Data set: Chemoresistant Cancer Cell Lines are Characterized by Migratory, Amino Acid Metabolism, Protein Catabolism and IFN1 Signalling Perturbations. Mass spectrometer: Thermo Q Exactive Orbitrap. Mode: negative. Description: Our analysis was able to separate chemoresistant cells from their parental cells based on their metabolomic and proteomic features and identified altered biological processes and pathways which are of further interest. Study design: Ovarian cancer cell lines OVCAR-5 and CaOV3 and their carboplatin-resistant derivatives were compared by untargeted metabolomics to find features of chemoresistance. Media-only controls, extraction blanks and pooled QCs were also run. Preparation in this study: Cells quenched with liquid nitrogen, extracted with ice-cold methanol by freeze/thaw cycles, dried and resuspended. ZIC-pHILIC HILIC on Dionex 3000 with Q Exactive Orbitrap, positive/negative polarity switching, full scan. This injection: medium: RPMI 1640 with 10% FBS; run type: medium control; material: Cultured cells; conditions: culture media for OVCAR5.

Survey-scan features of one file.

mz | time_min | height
298.7249 | 29.12 | 2.1e5
143.9186 | 29.14 | 9.1e5
203.8187 | 29.14 | 4.2e5
287.7620 | 29.14 | 3.4e5
203.7977 | 29.15 | 2.7e5
139.8967 | 29.17 | 4.5e5
98.9302 | 29.18 | 2.3e5
396.6580 | 29.23 | 7.3e5
223.7753 | 29.23 | 2.3e5
398.6548 | 29.24 | 4.6e5
359.6782 | 29.24 | 2.1e5
203.8599 | 29.26 | 3.0e5
214.7865 | 29.26 | 2.1e5
394.6603 | 29.27 | 1.3e6
205.8579 | 29.27 | 3.7e5
510.4902 | 29.27 | 2.4e5
369.9443 | 29.31 | 2.1e5
294.1787 | 29.31 | 2.1e5
401.6296 | 29.32 | 2.7e5
252.8149 | 29.34 | 3.6e5
322.7584 | 29.38 | 3.1e5
124.9051 | 29.38 | 1.9e5
205.8643 | 29.40 | 3.1e5
203.8662 | 29.40 | 2.7e5
392.6627 | 29.41 | 1.4e6
741.5009 | 29.41 | 2.1e5
293.7693 | 29.43 | 6.8e5
359.6788 | 29.43 | 2.0e5
123.8967 | 29.44 | 2.2e5
257.7848 | 29.46 | 1.3e6
239.8187 | 29.46 | 5.2e5
421.5920 | 29.46 | 3.6e5
231.8290 | 29.46 | 2.9e5
339.7495 | 29.46 | 2.8e5
191.8349 | 29.46 | 2.3e5
501.5592 | 29.46 | 2.3e5
319.6983 | 29.47 | 1.6e6
390.6649 | 29.47 | 5.5e5
292.7324 | 29.47 | 4.0e5
223.7753 | 29.47 | 2.8e5
401.6330 | 29.47 | 2.0e5
296.7275 | 29.49 | 4.8e5
205.7993 | 29.49 | 3.5e5
263.7776 | 29.49 | 3.4e5
479.5966 | 29.49 | 2.6e5
176.8599 | 29.49 | 2.0e5
188.9035 | 29.50 | 2.9e5
132.8636 | 29.50 | 2.6e5
187.8575 | 29.50 | 2.4e5
208.8333 | 29.53 | 4.1e5
320.7614 | 29.53 | 2.3e5
403.6308 | 29.53 | 2.0e5
241.8167 | 29.55 | 5.7e5
405.6231 | 29.55 | 2.3e5
483.5933 | 29.56 | 5.0e5
223.8063 | 29.58 | 5.9e5
419.5941 | 29.59 | 2.7e5
216.7839 | 29.59 | 2.0e5
220.7902 | 29.61 | 3.3e5
382.7017 | 29.61 | 2.4e5
388.7277 | 29.61 | 1.9e5
232.7875 | 29.62 | 2.4e5
223.8399 | 29.62 | 2.0e5
259.7824 | 29.64 | 1.7e6
294.7297 | 29.65 | 6.9e5
98.9302 | 29.65 | 2.0e5
171.0660 | 29.67 | 3.1e5
292.0106 | 29.67 | 2.0e5
327.6890 | 29.68 | 4.8e5
234.7736 | 29.68 | 2.5e5
283.8005 | 29.70 | 2.6e5
203.8021 | 29.70 | 2.4e5
318.6889 | 29.72 | 5.6e5
423.5900 | 29.72 | 2.5e5
294.1791 | 29.72 | 1.9e5
284.8037 | 29.73 | 2.8e5
203.8694 | 29.75 | 3.7e5
205.8684 | 29.75 | 3.3e5
223.7752 | 29.75 | 2.8e5
561.5620 | 29.75 | 2.0e5
514.4845 | 29.76 | 2.1e5
392.7238 | 29.76 | 2.1e5
286.8015 | 29.78 | 3.2e5
186.9054 | 29.79 | 6.4e5
412.6260 | 29.81 | 1.1e6
512.4879 | 29.82 | 3.6e5
357.6808 | 29.82 | 3.2e5
232.7874 | 29.82 | 2.9e5
410.5943 | 29.84 | 6.8e5
182.9320 | 29.84 | 2.8e5
121.9496 | 29.85 | 2.7e5
237.1239 | 29.85 | 2.5e5
634.3444 | 29.85 | 2.1e5
98.9374 | 29.85 | 2.1e5
223.8340 | 29.85 | 2.0e5
171.1023 | 29.87 | 2.2e5
154.0869 | 29.88 | 1.9e5
96.9695 | 29.90 | 2.2e6
214.8592 | 29.90 | 2.1e5
169.0980 | 29.90 | 1.9e5
416.5879 | 29.91 | 2.8e5
216.7839 | 29.91 | 2.3e5
549.2709 | 29.94 | 2.3e5
371.9432 | 29.94 | 2.0e5
240.7534 | 29.94 | 2.0e5
481.5950 | 30.00 | 4.6e5
510.4903 | 30.00 | 3.7e5
167.0575 | 30.00 | 2.9e5
246.8040 | 30.00 | 2.3e5
116.0714 | 30.02 | 2.7e5
381.2025 | 30.02 | 2.6e5
382.7017 | 30.02 | 2.6e5
322.7582 | 30.03 | 2.9e5
408.5960 | 30.03 | 2.1e5
203.8696 | 30.05 | 3.2e5
205.8681 | 30.05 | 3.1e5
388.6958 | 30.05 | 2.2e5
180.9344 | 30.06 | 4.0e5
392.7242 | 30.11 | 2.7e5
205.7953 | 30.11 | 2.5e5
317.7617 | 30.11 | 2.1e5
499.5612 | 30.14 | 3.1e5
583.5230 | 30.14 | 2.7e5
244.8066 | 30.14 | 2.4e5
418.6190 | 30.14 | 2.0e5
339.7502 | 30.14 | 1.9e5
261.7801 | 30.15 | 9.3e5
388.7280 | 30.15 | 2.7e5
143.0346 | 30.15 | 2.5e5
232.8078 | 30.15 | 2.4e5
423.5896 | 30.15 | 2.4e5
216.7840 | 30.15 | 2.3e5
299.7634 | 30.17 | 2.5e5
204.8472 | 30.17 | 2.3e5
404.7031 | 30.17 | 2.2e5
243.8143 | 30.18 | 2.9e5
163.8817 | 30.18 | 2.8e5
357.6812 | 30.20 | 2.0e5
532.4925 | 30.22 | 2.3e5
332.6385 | 30.22 | 2.0e5
221.8616 | 30.26 | 2.2e5
414.6241 | 30.28 | 8.6e5
92.0672 | 30.28 | 2.0e5
246.8043 | 30.28 | 2.0e5
167.0575 | 30.29 | 2.0e5
168.0498 | 30.31 | 2.6e5
381.2024 | 30.31 | 2.4e5
233.8267 | 30.34 | 2.8e5
132.8636 | 30.35 | 3.7e5
226.7991 | 30.35 | 3.4e5
234.7736 | 30.35 | 2.8e5
514.4852 | 30.35 | 2.6e5
317.7290 | 30.37 | 2.2e5
508.4926 | 30.37 | 2.2e5
294.1793 | 30.37 | 2.0e5
214.8595 | 30.40 | 2.7e5
212.8447 | 30.40 | 2.5e5
171.1023 | 30.40 | 2.2e5
485.5911 | 30.41 | 3.4e5
232.8083 | 30.41 | 3.0e5
232.7249 | 30.41 | 3.0e5
205.7996 | 30.41 | 2.8e5
223.7613 | 30.41 | 2.4e5
114.8879 | 30.41 | 2.2e5
357.6809 | 30.41 | 2.2e5
332.6384 | 30.41 | 2.1e5
549.2702 | 30.41 | 2.0e5
205.8675 | 30.43 | 4.4e5
223.7752 | 30.43 | 2.8e5
388.6958 | 30.43 | 2.2e5
408.6931 | 30.43 | 2.0e5
340.7284 | 30.46 | 2.1e5
163.8818 | 30.47 | 1.9e5
248.8191 | 30.47 | 1.9e5
388.7278 | 30.49 | 2.6e5
741.5011 | 30.49 | 2.6e5
238.1080 | 30.50 | 3.1e5
232.7180 | 30.50 | 2.3e5
141.8945 | 30.50 | 2.2e5
414.5898 | 30.52 | 4.6e5
310.7135 | 30.52 | 2.3e5
309.1727 | 30.52 | 2.2e5
230.7534 | 30.52 | 2.0e5
412.5928 | 30.53 | 6.1e5
123.8968 | 30.53 | 2.6e5
214.7865 | 30.55 | 2.4e5
98.9666 | 30.56 | 9.8e5
114.9159 | 30.56 | 2.3e5
145.0446 | 30.56 | 2.0e5
567.5566 | 30.58 | 2.4e5
232.7391 | 30.59 | 4.3e5
392.7242 | 30.59 | 2.8e5
204.8474 | 30.59 | 2.2e5
118.9014 | 30.59 | 2.2e5
169.0979 | 30.59 | 2.1e5
402.6661 | 30.59 | 2.1e5
171.1024 | 30.59 | 2.1e5
215.8359 | 30.61 | 2.1e5
394.6954 | 30.64 | 2.3e5
167.0575 | 30.64 | 2.0e5
